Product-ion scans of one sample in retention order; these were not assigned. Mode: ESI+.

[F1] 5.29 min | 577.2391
<mass>88.039 117.048 121.028 128.053 134.027 144.048 146.027 146.059 156.089 163.021 165.999 172.042 174.055 175.063 176.070 177.999 187.053 189.069 204.014 206.027 208.042 221.041 240.015 309.089 341.062</mass>
<int>90 33 231 46 161 32 832 75 46 54 62 96 145 52 737 39 76 999 157 490 347 223 45 373 388</int>

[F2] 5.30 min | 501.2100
<mass>208.043 236.999 248.999 250.005 252.002 255.068 263.013 276.020 280.969 305.061 311.131 313.146 319.075 347.107 347.148 348.113 359.036 367.120 402.089 419.182 423.222 465.230 501.208</mass>
<int>6 18 20 56 6 17 125 21 21 7 15 18 6 112 6 5 14 48 33 56 5 173 999</int>

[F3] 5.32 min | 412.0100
<mass>131.085 132.089 159.081 160.084 190.032 252.001 258.001 265.012 266.013 292.969 353.036 364.031 365.037 370.274 378.047 379.054 394.076 412.007</mass>
<int>228 149 69 60 43 43 42 53 83 80 78 45 178 30 37 92 999 702</int>

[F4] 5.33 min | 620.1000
<mass>115.975 137.005 190.032 191.040 202.032 208.043 222.057 230.026 234.004 235.012 261.999 381.036 382.043</mass>
<int>57 255 30 94 56 643 119 142 369 266 124 812 999</int>

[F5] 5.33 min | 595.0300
<mass>128.053 146.027 172.042 190.032 206.030 325.067</mass>
<int>375 135 348 217 31 999</int>

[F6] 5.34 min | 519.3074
<mass>100.021 101.025 137.005 180.047 208.042 209.046 279.061 280.064 501.297 519.307</mass>
<int>543 99 52 41 142 76 91 107 999 347</int>

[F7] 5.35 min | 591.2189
<mass>89.060 121.028 134.027 144.047 146.027 151.039 172.042 174.055 176.070 178.031 189.069 206.026 208.042 250.005 309.090 573.209 591.218</mass>
<int>119 86 52 36 708 40 53 116 349 32 999 51 317 182 373 40 432</int>

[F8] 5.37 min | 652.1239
<mass>120.044 137.005 178.032 190.032 206.027 208.042 222.058 367.057 395.052 413.062</mass>
<int>42 229 43 31 285 999 240 122 68 275</int>

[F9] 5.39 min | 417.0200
<mass>120.044 178.032 179.035 180.047 181.051 190.032 191.035 208.042 209.046 236.998 238.001 238.995 239.998 399.181</mass>
<int>51 241 169 436 369 79 60 39 30 889 999 158 180 77</int>

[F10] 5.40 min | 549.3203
<mass>143.085 249.185 261.182 267.135 305.172 325.066 505.291</mass>
<int>59 37 246 85 999 61 88</int>

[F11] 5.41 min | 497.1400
<mass>178.032 190.032 191.035 208.043 209.045 216.044 247.132 247.169 250.006 251.013 261.185 262.188 277.010 291.997 375.083 497.134</mass>
<int>32 64 35 108 40 38 68 35 249 86 32 87 999 32 66 340</int>

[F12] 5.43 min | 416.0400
<mass>178.032 180.047 236.998 238.995 296.982</mass>
<int>140 411 999 95 45</int>

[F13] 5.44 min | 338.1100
<mass>204.048 204.102 218.063 224.074 232.079 236.074 250.089 264.105 273.172 306.151 338.109</mass>
<int>61 31 35 32 321 999 105 133 62 640 295</int>

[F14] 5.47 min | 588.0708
<mass>115.975 120.044 137.005 191.040 202.032 208.042 229.019 230.027 234.004 235.012 261.998 381.036 382.044</mass>
<int>47 40 271 104 77 591 32 121 234 237 66 571 999</int>

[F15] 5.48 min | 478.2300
<mass>120.044 178.032 190.032 208.042</mass>
<int>391 349 40 999</int>

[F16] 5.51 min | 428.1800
<mass>120.044 137.005 154.032 163.038 165.090 173.059 176.070 190.032 191.070 191.106 192.028 193.018 220.043 244.145 249.185 260.164 275.164 275.200 277.127 309.188 343.088 344.094 362.173 396.162</mass>
<int>162 190 127 55 55 64 49 32 37 49 32 61 31 62 82 79 115 66 52 67 31 37 53 999</int>

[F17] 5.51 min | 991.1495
<mass>311.961 313.977 324.993 343.005 438.030 452.007 522.125 561.172 605.161</mass>
<int>37 76 100 354 211 31 300 300 999</int>

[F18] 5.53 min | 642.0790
<mass>208.042 228.009 230.025 435.043 642.079</mass>
<int>43 987 315 40 999</int>

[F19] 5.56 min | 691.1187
<mass>175.086 190.032 221.074 288.038 289.046 319.986 320.988 453.040 466.071 471.048</mass>
<int>181 151 102 999 299 60 33 123 383 71</int>

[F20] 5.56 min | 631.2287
<mass>137.006 152.016 178.032 190.032 201.091 204.048 205.042 208.042 272.177 273.185 306.165 326.084 367.057 375.147 377.041 396.163 424.194 425.202 436.194 450.207 462.210 477.221 494.181 613.218 631.229</mass>
<int>184 94 38 223 47 51 37 179 85 103 44 83 71 39 119 115 548 45 80 68 93 54 123 999 739</int>

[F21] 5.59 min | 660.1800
<mass>304.969 424.007 425.015 642.238</mass>
<int>361 999 277 135</int>

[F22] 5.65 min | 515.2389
<mass>100.021 175.086 187.086 190.032 221.074 221.153 263.164</mass>
<int>37 999 77 742 858 38 239</int>

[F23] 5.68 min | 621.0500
<mass>120.044 137.005 178.032 190.031 208.042 236.999 278.025 294.985 381.042 414.023 603.022</mass>
<int>165 40 155 43 999 42 60 35 107 192 52</int>

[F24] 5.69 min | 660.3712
<mass>120.044 137.005 190.032 201.091 272.177 288.195 305.155 390.205 424.193</mass>
<int>40 46 213 73 103 47 45 33 999</int>

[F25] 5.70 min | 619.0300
<mass>129.854 193.883 206.026 307.237 425.009 425.068 426.002 427.008 447.003 481.978 565.039 601.014 619.030</mass>
<int>46 43 97 44 71 52 62 169 61 172 78 999 175</int>

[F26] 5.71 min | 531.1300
<mass>100.022 146.173 175.085 189.019 190.032 248.999 250.006 251.893 280.969 282.966 350.285 487.190 497.142 503.133 531.127</mass>
<int>37 36 49 32 52 127 999 32 69 177 37 156 52 73 776</int>

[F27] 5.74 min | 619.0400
<mass>121.028 178.032 190.032 412.007 424.008 425.015 426.022 430.065 438.022 440.002 441.009 446.020 453.033 455.979 463.044 465.032 472.010 481.994 499.021 565.053 601.030 619.042</mass>
<int>31 39 158 107 101 88 112 36 189 353 685 75 98 999 38 92 52 36 568 46 404 471</int>

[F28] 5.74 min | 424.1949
<mass>120.044 123.044 137.005 190.032 201.091 203.093 207.138 271.170 272.177 288.193 305.157 390.207 424.194</mass>
<int>108 16 82 422 200 14 14 42 189 75 77 65 999</int>

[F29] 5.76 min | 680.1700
<mass>91.909 150.049 178.032 238.994 257.314 265.010 290.764 349.105 402.681 425.015 438.022 444.054 465.229 480.034 503.205 526.110 534.079 550.109 576.088 578.105 594.101 642.247</mass>
<int>54 42 909 332 49 53 48 163 52 169 160 54 67 70 999 49 98 166 307 95 503 58</int>

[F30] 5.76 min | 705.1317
<mass>248.019 288.038 289.046 466.071 526.091</mass>
<int>54 999 300 259 58</int>

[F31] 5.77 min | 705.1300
<mass>190.032 288.038 289.045 466.071 531.939 584.666 607.556</mass>
<int>51 999 391 360 33 31 31</int>

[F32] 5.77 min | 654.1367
<mass>91.910 241.939 385.726 400.409 412.007 424.007 426.004 428.001 463.956 475.167 619.737 632.486 654.139</mass>
<int>33 44 35 33 829 339 999 435 44 41 41 40 433</int>

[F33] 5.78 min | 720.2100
<mass>378.045 412.007 424.011 425.014 438.023 488.153 494.075 522.116 542.129 622.230 640.240 658.202 676.215 720.200</mass>
<int>32 236 38 56 284 31 35 89 43 60 147 30 999 32</int>

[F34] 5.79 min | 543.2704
<mass>175.086 187.086 190.032 221.074 279.026</mass>
<int>999 90 818 697 115</int>

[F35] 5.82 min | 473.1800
<mass>80.876 97.065 195.175 205.160 223.169 248.998 250.006 251.013 385.083 409.357 445.181 455.163 473.175</mass>
<int>13 13 18 20 56 47 377 262 22 13 55 239 999</int>

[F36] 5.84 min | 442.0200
<mass>307.956 426.994 442.017</mass>
<int>130 699 999</int>

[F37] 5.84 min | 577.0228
<mass>398.008 424.007 425.008 426.004 577.023</mass>
<int>47 473 47 975 999</int>

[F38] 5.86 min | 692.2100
<mass>412.008 542.127 578.107 638.223 648.184 656.193 674.200 692.201</mass>
<int>103 112 185 399 35 40 999 34</int>

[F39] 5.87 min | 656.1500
<mass>77.029 136.140 359.124 436.033 438.023 440.017 599.520 612.203 619.611 656.151</mass>
<int>25 33 30 327 812 70 34 60 37 999</int>

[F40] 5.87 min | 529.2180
<mass>85.050 90.965 172.862 175.087 190.032 205.085 215.106 220.066 221.074 234.973 240.147 275.162 308.130 309.151 322.184 340.651 350.178 376.194 529.220</mass>
<int>38 39 47 722 774 49 44 60 393 41 37 44 140 264 60 49 999 151 972</int>

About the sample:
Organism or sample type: Pseudomonas
MS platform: Q Exactive
Study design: Bioactivity-guided fractionation of a crude Pseudomonas extract. The extract was separated by solid-phase extraction steps and numbered fractions, which were analysed by LC-MS/MS.
Project: Fractions Pseudomonas
Tags: Bioactivity guided fractionation
